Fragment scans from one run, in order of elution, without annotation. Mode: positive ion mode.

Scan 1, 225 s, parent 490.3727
>60%: [472.363,490.373]
25-60%: [456.366]
5-25%: [157.046,162.111,234.137,304.210,358.259,376.267,388.269,389.273,457.372,473.365,474.374]
<5%: [151.113,156.955,218.134,235.142,354.208,399.263,429.233,445.259,454.350,456.224,457.275,482.188,488.251,488.366]

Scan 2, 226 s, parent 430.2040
>60%: [428.275,430.206]
25-60%: [330.204]
5-25%: [99.986,139.040,173.099,196.170,197.173,226.949,231.098,234.119,259.139,280.189,329.182,341.151,344.137,353.145,361.168,373.946,381.193,390.213,391.710,397.252,404.881,416.280,420.214,427.200,428.197]

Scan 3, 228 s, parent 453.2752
>60%: [358.199]
25-60%: [137.097,302.167,369.179,376.227,453.277]
5-25%: [111.078,128.061,137.122,161.094,175.073,190.128,199.138,204.137,220.099,221.022,252.139,272.146,283.186,297.236,308.905,348.246,355.922,357.196,359.205,362.236,374.158,438.149]

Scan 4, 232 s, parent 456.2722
>60%: [456.271]
5-25%: [302.174,358.201,376.229]
<5%: [120.079,129.071,130.111,131.089,135.084,152.049,223.063,245.845,265.185,282.162,289.139,303.180,326.200,355.089,359.203,360.200,362.214,372.216,377.229,438.148,439.145,440.150,453.275,454.268]

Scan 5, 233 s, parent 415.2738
>60%: [415.274]
5-25%: [260.146,323.211,324.215,376.170,389.195,406.203,413.192,413.257]
<5%: [174.123,182.116,215.100,216.141,258.112,264.165,316.189,327.176,340.224,345.235,345.405,363.020,368.170,376.684,382.905,388.291,397.233,409.988,412.212]

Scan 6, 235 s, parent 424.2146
>60%: [424.215]
25-60%: [152.052]
5-25%: [153.059,168.047,182.059,195.073,208.077,220.079,238.082,246.088,248.110,250.093,257.126,276.106,294.116,295.119,330.205,356.169,358.178,372.197,374.185,376.233,389.192,390.208,390.250,392.200,404.193,406.206]

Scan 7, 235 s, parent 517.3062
>60%: [517.306]
5-25%: [130.087,135.098,201.024,206.132,212.073,214.077,215.136,218.071,291.202,353.181,369.277,377.906,394.848,395.256,398.205,412.260,419.233,438.128,442.309,451.518,451.764,460.409,471.195,480.481,490.185,498.494,507.498]

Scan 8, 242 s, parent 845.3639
>60%: [373.089,454.148]
25-60%: [321.093,355.078,375.087,436.133,437.140,455.148,456.141]
5-25%: [218.989,220.990,228.148,245.039,261.995,263.052,269.053,275.068,307.082,309.083,323.055,323.087,339.101,342.068,357.070,374.090,438.133,439.132,457.151]

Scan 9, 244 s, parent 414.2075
>60%: [414.207]
25-60%: [412.209]
5-25%: [135.118,138.091,139.017,140.105,145.103,161.100,170.123,179.064,188.050,190.115,219.091,220.057,256.962,258.086,274.957,297.184,317.201,327.946,333.149,368.188,370.843,391.738,396.199,397.202,400.090,403.688]

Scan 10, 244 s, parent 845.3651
>60%: [373.087,454.148]
25-60%: [375.086,436.137,438.137,456.143]
5-25%: [159.081,218.990,225.032,259.049,273.026,281.062,289.064,291.061,309.097,321.092,323.048,323.092,337.068,339.066,343.072,355.077,356.083,374.090,437.134,455.150,457.151,808.009]

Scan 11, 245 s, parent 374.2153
>60%: [374.213]
5-25%: [107.048,129.073,143.068,146.071,161.098,185.098,193.089,211.079,212.078,215.141,231.170,232.090,247.142,249.089,249.167,261.068,264.152,271.166,277.219,303.167,307.231,328.905,335.303,342.178,344.181,355.170,372.248]

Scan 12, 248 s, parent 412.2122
>60%: [412.212]
25-60%: [176.143]
5-25%: [93.072,122.060,187.080,191.122,204.043,224.102,225.163,231.121,235.096,261.149,263.127,263.152,276.929,281.207,282.687,310.941,323.786,375.267,392.230,396.198,402.729,404.129,405.755,409.220,410.174,410.669]

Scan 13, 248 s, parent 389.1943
>60%: [161.095,374.216]
25-60%: [137.043,166.068,193.068,342.191,360.198]
5-25%: [97.011,99.023,105.066,107.048,109.062,133.087,138.038,140.053,147.081,153.061,155.083,159.081,167.084,178.069,179.051,195.104,227.142,261.129,344.194,356.205,375.219]

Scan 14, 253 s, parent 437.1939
>60%: [437.194]
25-60%: [220.079,238.089]
5-25%: [98.021,105.075,107.088,138.084,149.096,152.055,153.058,169.054,181.879,194.064,215.071,221.192,229.163,258.153,340.197,362.951,364.021,368.955,371.176,377.093,377.193,398.403,404.176,408.252,418.249]

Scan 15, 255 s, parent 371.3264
>60%: [268.262]
5-25%: [126.067,138.035,140.919,163.016,179.088,191.048,197.075,214.916,221.129,248.113,254.079,258.931,268.100,280.113,280.280,287.918,291.190,295.218,311.931,317.209,319.737,323.896,355.163,356.199,369.162,369.214,369.261]

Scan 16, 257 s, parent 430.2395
>60%: [430.237]
25-60%: [428.184]
5-25%: [95.090,96.090,127.147,324.176,363.152,366.241,379.873,383.217,388.202,391.226,408.091,414.210,415.201,415.287]
<5%: [207.096,221.070,226.950,255.159,261.120,272.035,295.235,340.183,341.215,347.166,391.466,391.777]

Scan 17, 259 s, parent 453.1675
>60%: [453.167]
5-25%: [168.048,221.186,239.086,254.082,254.124,300.163,319.227,328.202,377.186,412.105,416.196,417.208,450.237]
<5%: [123.078,141.094,169.055,180.050,209.152,222.190,267.149,275.231,277.123,318.137,390.203,422.092,425.197,451.219]

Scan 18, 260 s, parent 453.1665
>60%: [453.167]
5-25%: [168.045,436.203]
<5%: [119.083,152.053,167.032,213.015,219.072,220.147,221.189,250.167,291.193,318.155,319.230,356.113,361.973,364.040,368.668,393.239,405.958,410.055,413.225,432.749,439.244,450.238,450.777,451.242,451.290]

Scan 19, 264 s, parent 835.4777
>60%: [835.474]
5-25%: [107.962,165.047,171.093,182.115,188.045,205.090,259.175,270.219,293.163,355.089,436.251,437.188,438.198,440.121,495.823,535.239,542.618,655.258,673.025,694.865,746.791,759.298,769.428,795.471,798.977,808.015,831.859]

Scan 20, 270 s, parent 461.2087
>60%: [461.207]
5-25%: [264.148,286.178,376.178,377.232,384.710,413.186,446.356,458.195]
<5%: [100.113,105.066,135.118,221.081,235.096,237.185,242.139,245.111,245.140,276.130,290.891,359.803,388.208,414.195,421.177,451.755,452.665,459.218,459.268]

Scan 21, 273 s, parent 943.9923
>60%: [943.993]
5-25%: [170.118,205.085,240.130,259.065,301.153,321.187,379.221,400.117,455.213,557.168,570.173,676.690,690.302,732.522,740.007,758.825,773.164,784.472,785.286,799.505,826.861,854.897,854.944,857.337,878.303,882.396,941.946]

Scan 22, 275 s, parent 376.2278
>60%: [376.228]
5-25%: [111.084,193.082,219.101,233.111,234.112,247.124,288.174,329.174,331.154,344.207,345.205,347.186,357.199,358.220,374.177,374.214]
<5%: [142.079,147.093,229.119,260.162,261.107,295.923,326.192,333.182,363.668,368.829,374.284]

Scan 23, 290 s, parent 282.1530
>60%: [282.152]
5-25%: [69.058,95.084,119.087,140.053,149.135,156.043,161.143,166.073,173.100,179.965,180.082,184.219,189.146,198.941,201.128,205.128,235.130,237.136,247.042,247.170,250.734,258.944,261.072,264.143,280.124,280.192,280.270]

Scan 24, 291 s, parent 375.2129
>60%: [375.215]
25-60%: [288.170,329.170]
5-25%: [131.089,173.092,181.088,189.086,192.111,193.087,200.138,229.119,233.115,234.124,257.150,263.124,277.138,280.133,285.118,287.135,287.166,312.191,317.208,331.147,338.873,344.213,358.222,359.217,373.202]

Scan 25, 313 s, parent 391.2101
>60%: [233.114,345.166]
25-60%: [193.083]
5-25%: [189.090,192.114,199.073,205.083,234.118,245.113,246.118,247.133,287.161,327.153,328.167,346.169,357.202,358.199,373.199,391.211]
<5%: [149.021,170.053,175.069,181.079,194.087,208.107,288.168,340.176,347.175]

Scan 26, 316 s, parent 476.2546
>60%: [476.252]
5-25%: [440.277]
<5%: [120.082,199.073,203.077,226.964,252.066,273.092,280.123,290.144,305.128,307.046,310.905,321.155,321.901,342.210,344.218,349.180,357.907,378.180,380.180,402.693,425.755,426.012,441.275,455.272,473.296,474.241]

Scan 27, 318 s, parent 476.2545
>60%: [476.252]
5-25%: [378.178,440.271,441.270]
<5%: [122.097,176.849,215.062,233.110,276.190,282.109,315.120,327.942,338.855,339.191,380.175,388.135,393.046,399.357,404.288,417.269,427.741,431.065,431.198,433.205,461.211,466.174,473.798,474.237]

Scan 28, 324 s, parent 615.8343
>60%: [612.826,613.329,615.833]
25-60%: [613.826]
5-25%: [217.108,259.147,290.140,368.172,370.164,373.211,377.688,416.732,417.199,422.198,427.214,431.719,453.266,475.260,484.691,498.200,510.838,549.324,551.364,553.806,558.095,561.443,573.195,603.809]

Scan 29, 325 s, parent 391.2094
>60%: [193.084,247.130,305.136]
25-60%: [233.114,245.115,345.167,374.215,391.210]
5-25%: [137.058,152.077,153.058,159.079,181.083,194.085,204.108,205.084,221.114,234.117,248.134,275.124,287.164,306.142,307.143,327.156,347.178,357.203,358.206,375.219]

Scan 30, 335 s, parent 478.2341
>60%: [478.234]
5-25%: [359.218,476.249]
<5%: [124.120,169.021,185.136,201.086,231.136,286.906,289.078,328.108,360.220,361.228,366.200,371.038,372.166,377.166,379.175,380.215,403.205,418.245,428.178,434.158,446.831,469.278,471.864,475.232,476.302]

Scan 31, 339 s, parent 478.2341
>60%: [478.235]
<5%: [476.256]

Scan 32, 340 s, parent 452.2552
>60%: [424.226]
25-60%: [164.068]
5-25%: [119.093,136.078,147.045,155.026,170.043,172.068,183.023,199.090,200.047,205.088,211.071,218.060,221.185,229.159,236.198,239.206,245.168,255.080,283.155,314.116,352.098,353.875,358.118,382.279,387.158,434.251]

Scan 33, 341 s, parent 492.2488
>60%: [492.249]
25-60%: [290.136]
5-25%: [148.121,152.054,174.136,178.051,178.088,184.017,184.106,192.062,193.065,193.114,194.114,204.874,206.075,235.125,239.234,254.121,256.127,259.117,310.176,360.151,362.148,388.228,415.267,440.273,456.254,489.327]

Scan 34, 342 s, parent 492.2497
>60%: [492.249]
5-25%: [92.065,192.062,193.063,264.157,290.138,439.267,440.275,489.334,490.246]
<5%: [167.079,186.090,192.934,206.953,235.169,263.857,291.144,305.723,354.148,361.111,373.115,378.284,450.723,456.269,474.233,476.176,476.267,478.816]

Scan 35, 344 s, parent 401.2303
>60%: [296.294,401.228]
25-60%: [183.186,205.078,219.099,315.156,355.185,383.233]
5-25%: [170.115,179.069,188.050,211.062,229.119,239.175,243.143,259.127,274.152,281.918,297.302,314.184,323.238,325.277,327.222,384.239,399.214,399.249,399.305,399.353]

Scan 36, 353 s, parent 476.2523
>60%: [476.254]
25-60%: [474.236]
5-25%: [138.100,150.065,169.161,185.055,194.230,229.160,231.164,237.081,262.106,263.117,264.115,268.120,284.165,337.209,349.657,378.171,379.182,387.148,403.397,420.252,421.255,422.259,438.263,439.267,455.270,473.262]

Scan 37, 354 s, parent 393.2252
>60%: [193.084,247.131]
25-60%: [194.086,248.133]
5-25%: [124.071,125.019,145.065,145.106,152.080,170.115,174.029,181.085,191.104,197.076,217.100,233.108,235.133,242.108,244.101,246.119,293.203,305.131,306.141,315.193,357.205,359.219,360.221,393.222]

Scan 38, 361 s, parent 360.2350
>60%: [360.234]
5-25%: [93.070,129.071,131.086,139.066,145.097,148.118,149.125,157.104,162.125,172.120,180.082,189.092,194.109,219.121,246.185,280.196,299.177]
<5%: [96.080,99.011,120.082,128.062,145.055,177.109,203.083,329.238,330.228,358.333]

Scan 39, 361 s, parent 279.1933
>60%: [279.191]
5-25%: [121.096,129.093,149.904,151.108,162.133,165.098,165.132,165.162,169.120,172.120,177.129,179.120,182.121,189.163,191.142,193.159,199.157,201.165,202.162,209.152,212.954,233.223,240.081,243.138,277.144,277.174,277.221]

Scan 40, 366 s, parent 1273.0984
>60%: [647.047,649.045]
25-60%: [648.048,650.048]
5-25%: [379.190,380.193,381.197,437.130,507.023,567.123,587.024]
<5%: [357.212,494.242,508.084,568.133,651.043,788.246]

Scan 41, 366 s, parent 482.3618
>60%: [482.360]
25-60%: [104.106,480.261]
5-25%: [123.120,174.094,184.070,212.078,215.068,249.104,257.035,266.187,313.177,313.269,322.233,341.050,353.126,355.184,377.302,384.226,393.300,412.243,414.209,416.875,439.207,439.324,448.073,479.261,480.378]

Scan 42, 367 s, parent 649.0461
>60%: [647.048,649.045]
5-25%: [567.125]
<5%: [379.184,568.130]

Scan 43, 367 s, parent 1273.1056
>60%: [647.047,649.045]
5-25%: [379.191,567.121,648.050,650.045,651.053]
<5%: [439.131]

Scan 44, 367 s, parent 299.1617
>60%: [299.163]
5-25%: [109.099,117.068,157.107,158.928,161.136,165.132,170.113,185.130,187.110,195.113,232.928,239.126,255.166,258.267,259.168,263.234,270.121,283.283,297.133,297.314]

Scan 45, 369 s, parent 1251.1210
>60%: [565.043,567.041]
25-60%: [505.021,568.046]
5-25%: [281.191,362.100,365.073,379.116,407.086,425.096,487.011,488.019,489.009,506.027,507.018,508.025,566.051]
<5%: [187.013,257.034,291.088,311.070,361.102,381.069,398.131,628.864]

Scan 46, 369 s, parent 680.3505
>60%: [680.350]
5-25%: [144.041,217.075,332.216,360.113,368.155,482.213,482.271,505.022,535.273,565.035,581.285,582.283]
<5%: [135.001,137.092,154.122,158.111,181.099,269.180,280.173,327.269,366.178,367.165,388.204,396.063,425.251,466.228,566.050]

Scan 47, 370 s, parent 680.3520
>60%: [680.351]
5-25%: [581.284,582.284]
<5%: [149.098,181.102,212.154,255.032,262.192,268.095,292.170,301.209,357.204,366.183,367.157,379.117,400.160,410.911,424.253,424.283,459.184,466.227,482.210,487.006,505.023,528.405,564.821,565.051,671.828]

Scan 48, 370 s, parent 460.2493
>60%: [460.248]
25-60%: [458.380]
5-25%: [135.079,154.127,189.106,191.070,192.979,195.075,207.031,229.111,235.130,248.157,269.079,269.183,284.199,295.105,318.895,352.223,370.081,376.232,391.143,397.129,399.847,402.203,413.655,425.112,439.263]
<5%: [241.010]

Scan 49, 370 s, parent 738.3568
>60%: [738.355]
5-25%: [145.096,157.121,174.092,211.056,233.159,297.208,303.143,319.204,337.198,353.156,354.231,359.223,400.179,413.274,426.176,498.197,524.242,540.220,583.256,632.348,640.292,640.384,669.506,687.518,705.529,719.427,720.939]

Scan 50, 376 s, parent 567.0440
>60%: [505.024,507.021,567.040]
25-60%: [168.951,487.015,506.029,508.029,565.044]
5-25%: [120.056,126.126,175.113,211.147,226.953,257.155,277.167,308.143,315.048,321.068,345.124,360.104,362.952,365.078,377.113,382.100,407.086,489.015,564.341,565.235]

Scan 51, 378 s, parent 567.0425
>60%: [489.010,505.021,507.022,565.044,567.043]
25-60%: [487.015,506.026]
5-25%: [119.048,223.143,226.951,227.157,257.149,297.193,319.101,321.091,342.102,359.052,359.105,362.104,365.077,379.111,380.124,393.055,407.088,408.098,425.098,508.019,564.292]

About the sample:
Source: Cyanobacteria
Mass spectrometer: maXis
Preparation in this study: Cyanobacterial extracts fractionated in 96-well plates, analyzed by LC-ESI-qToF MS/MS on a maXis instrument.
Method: LC-ESI-qToF MS/MS, maXis
Study: Cyanobacteria
